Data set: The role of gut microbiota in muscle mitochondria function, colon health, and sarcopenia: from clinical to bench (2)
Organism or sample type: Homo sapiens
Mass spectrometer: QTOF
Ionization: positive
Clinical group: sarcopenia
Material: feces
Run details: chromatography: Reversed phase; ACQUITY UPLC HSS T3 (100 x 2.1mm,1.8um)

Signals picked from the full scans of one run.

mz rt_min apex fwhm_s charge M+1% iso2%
356.032 1.95 5.7e2 5 - - -
202.037 1.95 5.7e2 4 - - -
372.135 1.96 1.7e3 3 - - -
383.177 1.96 1.2e3 3 1 28 29
72.045 1.96 1.2e3 4 - - -
284.109 1.96 1.1e3 4 - - -
295.011 1.96 1.0e3 4 - - -
90.029 1.96 1.0e3 4 - - -
348.052 1.96 8.3e2 4 - - -
231.019 1.96 7.0e2 4 - - -
252.056 1.96 5.0e2 3 - - -
287.045 1.96 5.0e2 3 - - -
271.034 1.96 4.8e2 3 - - -
83.050 1.96 4.5e2 3 - - -
374.133 1.96 4.1e2 2 - - -
291.037 1.96 4.0e2 2 - - -
106.084 1.96 3.8e2 3 - - -
434.174 1.96 3.7e2 2 - - -
351.083 1.96 3.6e2 2 - - -
235.992 1.96 3.5e2 3 - - -
242.113 1.96 9.4e2 4 - - -
289.040 1.96 9.2e2 3 - - -
389.007 1.96 8.3e2 4 - - -
373.030 1.96 8.3e2 4 - - -
55.055 1.96 8.3e2 5 - - -
288.032 1.96 8.1e2 3 - - -
221.126 1.96 7.0e2 5 - - -
450.152 1.96 6.2e2 3 - - -
282.192 1.96 6.0e2 3 - - -
212.059 1.96 5.3e2 3 - - -
256.085 1.96 5.3e2 4 - - -
455.101 1.96 5.2e2 3 - - -
189.972 1.96 5.2e2 4 - - -
107.967 1.96 4.4e2 4 - - -
382.090 1.96 4.2e2 2 - - -
403.972 1.96 4.1e2 3 - - -
218.118 1.96 4.1e2 3 - - -
111.061 1.96 4.0e2 2 - - -
296.019 1.96 3.9e2 3 - - -
283.021 1.96 3.6e2 3 - - -
253.063 1.96 3.6e2 2 - - -
439.123 1.96 3.5e2 2 - - -
98.536 1.97 7.3e2 5 - - -
109.991 1.97 6.1e2 4 - - -
174.000 1.97 4.9e2 3 - - -
258.065 1.97 4.0e2 3 - - -
244.202 1.97 3.6e2 2 - - -
187.977 1.97 2.9e2 2 - - -
247.129 1.98 1.0e3 4 - - -
201.171 1.98 5.1e2 4 - - -
112.991 1.98 4.1e2 5 - - -
152.071 1.98 3.2e2 3 - - -
260.160 1.99 6.4e2 4 - - -
194.103 1.99 3.9e2 2 - - -
279.134 2.01 1.1e3 6 - - -
146.117 2.01 1.0e3 5 - - -
211.108 2.01 7.3e2 4 - - -
480.187 2.01 5.4e2 4 - - -
142.123 2.01 3.8e2 5 - - -
127.956 2.01 2.6e2 5 - - -
142.087 2.01 4.7e2 3 - - -
281.106 2.01 4.4e2 2 - - -
96.962 2.01 3.2e2 8 - - -
171.981 2.01 3.0e2 14 - - -
160.097 2.02 1.3e3 3 - - -
240.123 2.02 1.3e3 3 - - -
253.154 2.02 1.0e3 5 - - -
222.112 2.02 9.6e2 3 - - -
186.124 2.02 5.4e2 4 - - -
233.080 2.02 4.0e2 2 - - -
118.086 2.02 3.9e2 16 - - -
223.144 2.02 3.2e2 5 - - -
161.011 2.02 2.8e2 7 - - -
215.990 2.02 2.8e2 4 - - -
277.190 2.03 7.3e2 5 - - -
221.092 2.03 4.6e2 10 - - -
71.953 2.03 4.4e2 49 - - -
89.060 2.03 4.2e2 2 - - -
534.240 2.03 4.0e2 10 - - -
277.155 2.03 3.4e2 3 - - -
223.111 2.03 3.1e2 2 - - -
189.991 2.03 2.9e2 4 - - -
207.113 2.03 2.5e2 2 - - -
243.134 2.04 1.4e3 5 - - -
332.181 2.04 8.6e2 4 - - -
86.061 2.04 4.7e2 3 - - -
283.126 2.04 4.0e2 3 - - -
351.155 2.04 3.7e2 2 - - -
347.191 2.04 3.5e2 5 - - -
84.045 2.04 3.5e2 6 - - -
126.999 2.04 2.8e2 2 - - -
352.148 2.05 6.6e2 4 - - -
375.186 2.05 4.8e2 3 - - -
202.107 2.05 4.3e2 3 - - -
258.067 2.05 4.0e2 2 - - -
73.011 2.05 4.0e2 2 - - -
74.932 2.05 3.2e2 4 - - -
330.165 2.06 9.8e2 4 - - -
242.187 2.06 6.9e2 6 - - -
165.132 2.06 6.6e2 18 - - -
